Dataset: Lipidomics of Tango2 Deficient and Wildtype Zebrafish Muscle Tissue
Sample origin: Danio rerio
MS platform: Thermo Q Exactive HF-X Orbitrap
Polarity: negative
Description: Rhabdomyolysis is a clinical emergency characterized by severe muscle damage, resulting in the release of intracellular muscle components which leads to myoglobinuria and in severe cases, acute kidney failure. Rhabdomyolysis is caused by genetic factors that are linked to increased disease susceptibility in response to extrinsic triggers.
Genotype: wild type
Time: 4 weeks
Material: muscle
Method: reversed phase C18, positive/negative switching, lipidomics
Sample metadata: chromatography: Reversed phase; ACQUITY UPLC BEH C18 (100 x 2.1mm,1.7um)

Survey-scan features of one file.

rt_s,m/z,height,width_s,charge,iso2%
718,919.6205,1.3e6,5,-,-
718,881.6799,1.3e6,5,-,-
718,446.3050,9.2e5,9,-,-
718,1027.8692,7.9e5,22,-,-
718,650.5755,7.6e5,6,-,-
718,696.6163,5.8e5,12,-,-
718,255.2332,4.7e5,16,-,-
718,1163.8177,3.7e5,6,-,-
719,796.5506,4.8e6,7,1,11
719,1544.2032,4.4e6,6,1,54
719,1458.1309,4.3e6,5,1,55
719,863.6921,4.0e6,6,1,-
719,803.6684,3.5e6,12,1,-
719,281.2492,2.2e6,7,-,-
719,915.4962,1.9e6,6,1,-
719,937.6743,1.7e6,9,-,-
719,828.4888,1.6e6,5,-,-
719,1038.7184,1.5e6,7,1,-
719,745.6119,1.4e6,13,-,-
719,803.7519,1.1e6,9,-,-
719,876.6301,1.1e6,5,-,-
719,1490.1508,9.3e5,5,-,-
719,770.5375,7.1e5,6,-,-
719,687.5935,6.8e5,7,-,-
719,772.5505,4.5e5,5,-,-
720,846.6029,5.7e6,6,1,20
720,670.6013,3.7e6,7,1,-
720,1570.2188,2.5e6,6,1,-
720,804.5782,2.2e6,8,-,-
720,768.6389,2.1e6,6,-,-
720,1586.2604,1.8e6,5,1,61
720,814.6435,1.7e6,5,1,-
720,1702.2983,1.4e6,6,-,-
720,1103.7333,1.4e6,4,1,-
720,1518.1876,1.4e6,7,-,-
720,676.6279,1.3e6,6,-,-
720,660.5725,1.2e6,5,-,-
720,838.6356,1.0e6,30,-,-
720,803.5682,1.0e6,43,-,-
720,1515.2246,9.8e5,5,-,-
720,858.5275,6.8e5,7,-,-
720,1554.2317,6.1e5,6,1,-
721,908.6532,5.2e6,6,1,60
721,902.6971,4.0e6,6,1,12
721,930.6736,3.3e6,11,1,-
721,1016.7294,3.2e6,5,1,-
721,877.6330,1.6e6,11,1,-
721,899.6604,1.5e6,8,-,-
721,919.6838,1.3e6,5,-,-
721,785.5915,1.2e6,15,-,-
721,928.6303,1.0e6,6,-,-
721,903.6506,7.8e5,9,-,-
723,795.6410,6.4e6,6,1,-
723,811.6077,2.7e6,8,1,-
723,1541.2424,2.2e6,11,1,102
723,1677.2863,1.5e6,4,-,-
723,705.5613,1.4e6,8,-,-
723,1561.2485,1.2e6,6,1,-
723,732.5830,7.7e5,8,-,-
723,688.5930,4.4e5,11,-,-
724,1004.7148,6.7e6,6,1,-
724,1673.3230,4.3e6,8,1,59
724,1647.3059,2.3e6,5,1,52
724,1699.3306,1.3e6,9,1,-
724,850.6130,1.3e6,8,1,-
724,1693.3265,1.1e6,5,-,-
724,702.5176,8.7e5,38,-,-
724,1054.7076,8.3e5,6,-,-
725,1689.3588,5.4e6,5,1,47
725,847.6497,5.3e6,6,-,-
725,990.7140,3.3e6,6,1,-
725,1684.3541,3.2e6,5,-,-
725,893.6700,2.9e6,10,1,-
725,819.6640,2.6e6,6,1,-
725,1725.3501,2.4e6,5,1,57
725,1323.8552,2.4e6,8,1,-
725,759.6421,2.3e6,6,1,-
725,218.8519,2.1e6,28,-,-
725,1683.3503,1.8e6,5,-,-
725,1878.4148,1.6e6,6,-,-
725,1739.3410,1.3e6,5,-,-
725,879.5940,1.2e6,12,1,-
725,840.6958,9.6e5,9,-,-
725,662.6106,9.5e5,6,-,-
725,991.9043,8.3e5,5,-,-
725,216.9829,4.7e5,14,-,-
726,925.6658,4.7e6,6,1,-
726,1011.8755,2.9e6,7,1,31
726,909.6936,2.6e6,5,1,-
726,1661.3270,1.6e6,7,-,-
726,713.6215,1.3e6,9,1,-
726,971.6573,1.2e6,5,-,-
726,1601.2262,1.0e6,8,1,-
726,1593.2706,1.0e6,5,1,-
726,726.5845,8.9e5,7,-,-
726,1028.8707,8.5e5,11,-,-
726,1211.7543,6.7e5,46,-,-
728,840.6155,5.8e6,6,1,-
728,948.6732,4.5e6,6,1,22
728,654.5626,2.5e6,6,-,-
728,689.6839,1.6e6,9,-,-
728,656.5634,7.7e5,9,-,-
728,744.5215,6.2e5,39,-,-
728,800.5482,5.9e5,27,-,-
728,1688.3321,5.9e5,7,-,-
729,1644.3431,6.2e6,6,1,55
729,878.6644,2.9e6,10,1,-
729,1030.7313,2.5e6,6,1,-
729,1657.3349,2.4e6,6,1,-
729,850.6831,2.2e6,6,1,-
729,1529.2419,1.6e6,6,1,-
729,719.6959,1.4e6,9,-,-
729,1635.3084,1.2e6,5,-,-
729,652.5910,1.1e6,7,-,-
729,896.6902,1.1e6,18,-,-
729,952.6796,1.1e6,5,-,-
729,1568.2603,8.0e5,7,1,-
729,1718.3392,5.7e5,11,-,-
729,1556.2545,5.0e5,14,-,-
730,821.6332,5.1e6,6,1,27
730,810.6056,4.8e6,16,-,-
730,842.6749,3.5e6,6,-,-
730,743.5807,3.5e6,16,-,-
730,899.6485,3.5e6,6,1,-
730,1631.3187,3.4e6,5,1,57
730,1663.3470,2.3e6,6,1,54
730,837.6259,1.4e6,7,-,-
730,648.5962,1.1e6,11,-,-
730,847.5680,9.9e5,5,-,-
730,1575.2166,8.7e5,5,-,-
730,746.6141,8.3e5,42,-,-
730,1611.2810,8.3e5,9,1,-
730,388.3592,7.4e5,5,-,-
730,364.3593,5.8e5,6,-,-
730,1599.2733,5.2e5,11,-,-
730,391.0001,4.9e5,7,-,-
730,370.9934,4.9e5,21,-,-
730,223.0285,4.2e5,6,-,-
731,680.6218,5.1e6,7,1,-
731,680.5789,2.3e6,7,1,-
731,1277.8497,1.9e6,7,1,-
731,1559.2517,1.5e6,6,1,-
731,1585.2690,1.3e6,6,1,-
731,1018.5976,1.0e6,6,-,-
731,707.5974,8.5e5,7,-,-
731,824.5486,5.8e5,22,-,-
732,628.5462,2.4e6,6,1,38
732,782.6068,1.8e6,11,-,-
732,775.7572,1.8e6,8,1,-
732,1187.7527,1.3e6,33,1,-
732,493.5003,1.1e6,26,1,-
732,1193.8319,9.4e5,6,-,-
732,655.5648,9.1e5,9,-,-
732,791.4698,5.7e5,42,-,-
734,746.5729,4.1e6,6,1,-
734,806.6116,3.3e6,6,1,-
734,937.6766,3.1e6,8,-,-
734,909.7106,2.9e6,6,1,-
734,822.6033,1.9e6,8,-,-
734,849.6891,1.8e6,5,-,-
734,965.7078,1.7e6,9,-,-
734,744.5908,1.3e6,13,-,-
734,840.5776,1.1e6,9,1,-
734,717.6018,1.1e6,10,-,-
734,1310.1273,1.0e6,8,1,-
734,658.5579,6.7e5,9,-,-
734,1582.2634,6.4e5,9,1,-
734,751.6124,6.4e5,6,-,-
734,768.5572,6.3e5,27,-,-
734,775.5392,5.6e5,29,-,-
734,723.5815,4.4e5,8,-,-
734,440.9978,3.6e5,10,-,-
735,622.5797,5.7e6,6,1,-
735,1145.8086,5.6e6,6,1,24
735,846.6460,4.6e6,5,-,-
735,666.6064,4.6e6,6,1,-
735,690.5806,3.0e6,5,1,76
735,940.6930,1.5e6,16,-,-
735,949.5982,8.2e5,5,-,-
735,866.5911,7.8e5,27,-,-
736,838.6814,6.2e6,11,1,-
736,716.6215,2.3e6,6,1,-
736,700.6116,2.0e6,6,-,-
736,884.6833,2.0e6,13,1,-
736,670.6171,1.9e6,6,-,-
736,835.6850,1.7e6,6,-,-
736,768.5953,1.5e6,15,-,-
736,895.6933,1.4e6,5,-,-
736,815.6802,1.4e6,23,-,-
736,877.6582,4.6e5,10,-,-
738,870.7095,5.1e6,5,-,-
738,840.6505,2.8e6,8,1,-
738,863.5087,1.2e6,19,-,-
738,906.6841,1.2e6,9,-,-
738,897.7024,1.1e6,8,-,-
738,891.6470,9.1e5,14,-,-
738,984.7416,8.7e5,11,-,-
738,668.5822,8.0e5,15,-,-
738,950.6903,4.8e5,6,-,-
738,747.7257,4.8e5,13,-,-
